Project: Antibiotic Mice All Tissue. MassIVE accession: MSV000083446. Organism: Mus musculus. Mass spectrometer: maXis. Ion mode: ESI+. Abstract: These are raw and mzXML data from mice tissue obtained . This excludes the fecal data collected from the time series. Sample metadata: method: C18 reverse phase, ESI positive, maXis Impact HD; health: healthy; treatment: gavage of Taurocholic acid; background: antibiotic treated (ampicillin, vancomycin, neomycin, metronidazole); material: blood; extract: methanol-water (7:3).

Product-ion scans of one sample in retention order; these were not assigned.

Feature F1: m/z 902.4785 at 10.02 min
#Product m/z | I
856.4693 | 9
734.5717 | 8
617.5970 | 6
339.2898 | 7
322.0125 | 19
305.9878 | 7
285.0044 | 10
283.9977 | 28
282.0066 | 6
275.1896 | 7
269.0044 | 10
268.0042 | 21
184.0719 | 100
86.0941 | 6

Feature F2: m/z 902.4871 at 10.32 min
#Product m/z | I
734.5624 | 14
618.2854 | 6
577.5228 | 8
454.2886 | 6
337.2228 | 6
324.9887 | 6
305.9764 | 6
303.9825 | 6
284.0007 | 13
282.9753 | 6
275.2018 | 16
267.9984 | 10
239.2307 | 8
184.0733 | 100

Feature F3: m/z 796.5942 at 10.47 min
#Product m/z | I
656.5580 | 6
655.6067 | 5
655.5580 | 6
653.5589 | 10
614.4147 | 5
545.3043 | 5
481.3548 | 5
369.3510 | 6
221.1869 | 6
185.0724 | 11
184.0725 | 100
175.0973 | 5
167.1447 | 5
116.1067 | 6

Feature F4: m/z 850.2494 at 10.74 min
#Product m/z | I
445.1189 | 18
430.1024 | 14
429.0767 | 16
415.0170 | 15
372.0995 | 36
371.0971 | 39
359.0289 | 43
356.0685 | 25
355.0692 | 100
299.0569 | 17
297.0810 | 14
283.9998 | 25
281.0488 | 15
223.0589 | 20

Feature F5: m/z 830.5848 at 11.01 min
#Product m/z | I
649.5145 | 11
559.4070 | 5
370.3582 | 6
336.2274 | 5
277.9713 | 6
207.9952 | 7
184.0719 | 100
166.0942 | 5
164.9158 | 5
162.9543 | 5
119.0845 | 6
109.0975 | 5

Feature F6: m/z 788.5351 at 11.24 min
#Product m/z | I
786.5883 | 9
785.5655 | 7
784.6001 | 5
690.4606 | 5
647.4257 | 8
370.3570 | 5
185.0701 | 6
184.0713 | 100
184.0350 | 5
104.1079 | 7

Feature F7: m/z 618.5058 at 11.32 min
#Product m/z | I
558.0211 | 31
540.0311 | 40
539.9935 | 81
477.9912 | 100
393.9766 | 26
369.3476 | 60
331.9515 | 32
291.9487 | 27
225.9885 | 28
212.9196 | 30
164.9131 | 36

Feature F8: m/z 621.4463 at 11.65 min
#Product m/z | I
565.4020 | 22
540.0060 | 56
287.9435 | 24
253.1030 | 100

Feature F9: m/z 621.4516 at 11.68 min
#Product m/z | I
558.0146 | 60
540.0107 | 87
478.9514 | 39
478.0119 | 49
455.9791 | 39
394.9880 | 56
393.9684 | 65
266.9372 | 32
265.9496 | 34
253.1016 | 100
222.9805 | 37
219.0565 | 89
119.0916 | 34

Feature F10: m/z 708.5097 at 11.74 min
#Product m/z | I
665.4679 | 7
664.4584 | 31
663.4507 | 47
609.4007 | 6
608.3999 | 39
607.3935 | 75
553.3386 | 6
552.3301 | 22
551.3308 | 100
497.2704 | 3
496.2789 | 20
495.2713 | 70
439.1989 | 10
184.0610 | 3

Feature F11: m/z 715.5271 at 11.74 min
#Product m/z | I
715.5229 | 100
370.3514 | 4
349.1446 | 4
333.2021 | 31
161.1318 | 3

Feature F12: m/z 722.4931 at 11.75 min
#Product m/z | I
686.4425 | 9
685.4378 | 45
665.4670 | 11
664.4659 | 22
663.4573 | 54
608.3908 | 32
608.3384 | 7
607.3948 | 85
552.3344 | 28
551.3276 | 100
496.2694 | 17
495.2632 | 64
439.2062 | 7
384.3293 | 7

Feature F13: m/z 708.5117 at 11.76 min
#Product m/z | I
665.4787 | 5
664.4562 | 33
663.4532 | 59
609.4022 | 7
608.3907 | 35
607.3901 | 95
553.3273 | 13
552.3282 | 27
551.3301 | 100
497.2768 | 4
496.2677 | 22
495.2651 | 82
495.1818 | 4
439.2041 | 10

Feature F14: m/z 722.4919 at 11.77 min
#Product m/z | I
685.4372 | 40
665.4656 | 5
664.4550 | 23
663.4534 | 46
609.3920 | 6
608.3923 | 39
607.3920 | 100
553.3382 | 9
552.3292 | 46
551.3289 | 95
497.2710 | 5
496.2682 | 21
495.2641 | 55
439.1827 | 4

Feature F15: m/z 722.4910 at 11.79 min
#Product m/z | I
685.4327 | 45
664.4540 | 19
663.4496 | 38
663.3816 | 4
609.3943 | 11
608.3928 | 30
607.3896 | 81
553.3286 | 8
552.3315 | 29
551.3255 | 100
497.2716 | 5
496.2648 | 19
495.2663 | 91
439.2028 | 8

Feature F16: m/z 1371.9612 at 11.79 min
#Product m/z | I
710.5182 | 7
709.5189 | 52
708.5132 | 100
708.3275 | 3
665.4617 | 5
664.4576 | 14
664.4004 | 6
663.4609 | 27

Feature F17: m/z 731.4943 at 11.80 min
#Product m/z | I
688.4453 | 7
687.4380 | 27
686.4415 | 11
685.4022 | 3
591.3455 | 3
333.2348 | 3
189.1533 | 3
185.0694 | 7
184.1227 | 3
184.0726 | 100

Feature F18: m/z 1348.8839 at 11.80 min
#Product m/z | I
688.4528 | 5
687.4365 | 12
686.4401 | 49
685.4331 | 100
664.4675 | 8
663.4395 | 6

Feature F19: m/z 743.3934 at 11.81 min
#Product m/z | I
687.4476 | 8
686.4519 | 45
685.4890 | 8
685.4344 | 100
685.3735 | 7
607.3853 | 10
384.3341 | 9
383.3372 | 11
369.3422 | 8
265.2520 | 7
184.0677 | 6
148.1210 | 6
137.1341 | 6
81.0562 | 7

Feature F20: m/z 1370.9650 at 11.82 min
#Product m/z | I
710.5176 | 14
709.5186 | 32
708.5120 | 100
665.4627 | 11
664.4645 | 9
663.4491 | 28

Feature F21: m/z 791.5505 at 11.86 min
#Product m/z | I
733.5505 | 6
609.4099 | 10
497.1978 | 6
253.0700 | 6
239.0531 | 9
237.1085 | 6
184.0730 | 100
153.0455 | 6
146.9799 | 10
130.1602 | 16
127.1242 | 7
124.0867 | 16
120.9602 | 6
101.0747 | 6

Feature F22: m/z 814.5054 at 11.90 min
#Product m/z | I
759.5582 | 5
757.5493 | 16
756.5589 | 13
754.7429 | 5
697.4768 | 12
631.4931 | 7
574.4911 | 7
573.4981 | 6
552.4958 | 6
322.7716 | 5
274.1046 | 5
184.0725 | 100
146.9833 | 11
86.0964 | 5

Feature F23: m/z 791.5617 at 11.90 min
#Product m/z | I
789.5366 | 6
611.4949 | 7
609.3877 | 6
478.3745 | 6
369.3651 | 5
283.9002 | 5
253.0642 | 8
185.0775 | 13
184.0740 | 100
157.1258 | 7
147.1205 | 6
137.0980 | 6
128.1349 | 7
124.0910 | 12

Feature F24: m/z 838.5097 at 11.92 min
#Product m/z | I
783.5626 | 10
782.5652 | 11
781.5502 | 15
780.5573 | 22
780.4089 | 7
723.4904 | 9
721.4630 | 8
648.5112 | 7
597.4765 | 18
577.5203 | 9
185.0755 | 17
184.0730 | 100
124.9957 | 9
86.0992 | 8

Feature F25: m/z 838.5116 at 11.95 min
#Product m/z | I
782.5591 | 11
781.5464 | 7
780.5439 | 28
779.4512 | 6
723.4806 | 9
721.4882 | 18
601.5366 | 6
599.4857 | 6
598.5050 | 6
203.1130 | 5
186.0730 | 10
185.0788 | 19
184.0736 | 100
146.9798 | 19

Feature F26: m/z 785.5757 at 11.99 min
#Product m/z | I
783.5768 | 15
782.6067 | 9
782.5594 | 10
724.5001 | 13
723.4941 | 10
722.5000 | 8
601.5070 | 7
600.5026 | 13
599.5038 | 16
184.0733 | 100
146.9813 | 41
125.0891 | 7
124.0809 | 11
87.1000 | 7

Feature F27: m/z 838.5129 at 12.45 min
#Product m/z | I
784.5811 | 9
782.5688 | 15
781.5518 | 22
780.5436 | 25
780.4916 | 9
722.4879 | 11
721.4568 | 12
655.4922 | 8
597.4894 | 16
575.5100 | 8
239.1004 | 8
185.0743 | 8
184.0719 | 100
146.9820 | 18

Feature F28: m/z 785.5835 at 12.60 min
#Product m/z | I
783.5901 | 11
782.5507 | 12
725.5159 | 6
700.5171 | 5
600.4893 | 8
599.4948 | 16
577.5099 | 12
442.2450 | 6
203.1065 | 8
185.0668 | 6
184.0719 | 100
146.9768 | 28
138.1370 | 6
87.0907 | 8

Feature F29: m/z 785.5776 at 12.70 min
#Product m/z | I
783.5735 | 13
782.5746 | 6
725.5217 | 7
724.4999 | 8
723.4875 | 12
601.5927 | 5
600.5026 | 6
599.5027 | 14
598.4821 | 4
186.0754 | 5
184.0726 | 100
161.1252 | 4
148.9850 | 5
146.9822 | 24

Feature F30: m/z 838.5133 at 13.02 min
#Product m/z | I
782.5777 | 21
781.5461 | 19
780.5420 | 24
723.4772 | 15
722.4749 | 12
721.4865 | 12
597.4860 | 13
337.1163 | 7
234.0310 | 7
219.2116 | 7
185.0768 | 9
184.0709 | 100
155.1516 | 8
146.9811 | 18

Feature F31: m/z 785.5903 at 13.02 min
#Product m/z | I
783.5742 | 20
782.5612 | 10
781.5626 | 6
725.5161 | 7
723.4896 | 11
600.4955 | 8
599.4980 | 30
598.4822 | 10
597.4791 | 6
577.5146 | 8
370.3310 | 7
185.0741 | 10
184.0746 | 100
146.9823 | 78

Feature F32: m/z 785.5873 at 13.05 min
#Product m/z | I
783.5670 | 4
782.5745 | 7
723.4924 | 8
601.5223 | 6
600.5005 | 8
599.4943 | 11
578.5284 | 12
577.5166 | 12
322.9822 | 3
239.2392 | 5
184.0740 | 100
146.9824 | 52
98.9855 | 4
86.0948 | 4

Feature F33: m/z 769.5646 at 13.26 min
#Product m/z | I
762.5203 | 2
760.5782 | 5
759.5726 | 6
758.5655 | 15
757.5513 | 3
756.5699 | 3
722.4784 | 3
721.4676 | 4
709.5292 | 2
628.5488 | 5
627.5444 | 3
185.0740 | 9
184.0733 | 100

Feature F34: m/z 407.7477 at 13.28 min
#Product m/z | I
240.1058 | 25
225.0430 | 24
203.0219 | 33
199.0277 | 45
189.0056 | 51
185.0065 | 41
184.0728 | 100
174.9889 | 36
169.0169 | 30
165.0179 | 24
163.0137 | 76
157.0177 | 22
124.9997 | 28
86.0970 | 26

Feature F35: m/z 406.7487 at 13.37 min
#Product m/z | I
353.1765 | 14
336.1723 | 14
335.1663 | 100
334.1667 | 15
333.1512 | 27
203.0214 | 10
190.9982 | 10
189.0035 | 19
185.0116 | 11
184.0735 | 42
181.0256 | 11
163.0150 | 46
124.9992 | 23
86.0968 | 19

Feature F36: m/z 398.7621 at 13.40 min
#Product m/z | I
357.2312 | 5
355.2115 | 7
339.2148 | 9
338.2119 | 14
337.2046 | 100
331.2196 | 10
320.1926 | 9
319.1913 | 23
313.2000 | 12
181.0229 | 8
163.0177 | 9
133.9726 | 8
115.9611 | 10
86.0951 | 7

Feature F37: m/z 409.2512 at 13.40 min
#Product m/z | I
353.1763 | 24
337.1702 | 18
336.1718 | 19
335.1681 | 100
333.1522 | 19
255.0678 | 17
243.0718 | 16
189.0039 | 26
185.0127 | 16
184.0738 | 66
170.9928 | 15
163.0151 | 66
125.0000 | 31
86.0955 | 28

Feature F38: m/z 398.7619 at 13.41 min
#Product m/z | I
355.2105 | 11
339.2227 | 12
338.2089 | 19
337.2040 | 100
331.2162 | 10
319.1920 | 26
313.2056 | 10
184.0724 | 13
181.0217 | 4
163.0145 | 17
133.9732 | 8
125.0016 | 4
115.9607 | 4
86.0971 | 6

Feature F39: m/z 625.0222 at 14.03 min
#Product m/z | I
623.0179 | 27
622.0163 | 100
558.0020 | 5
540.9928 | 3
539.9943 | 17
477.9786 | 9
475.9821 | 5
455.9824 | 4
415.9636 | 3
413.9693 | 3
393.9626 | 5
331.9472 | 3
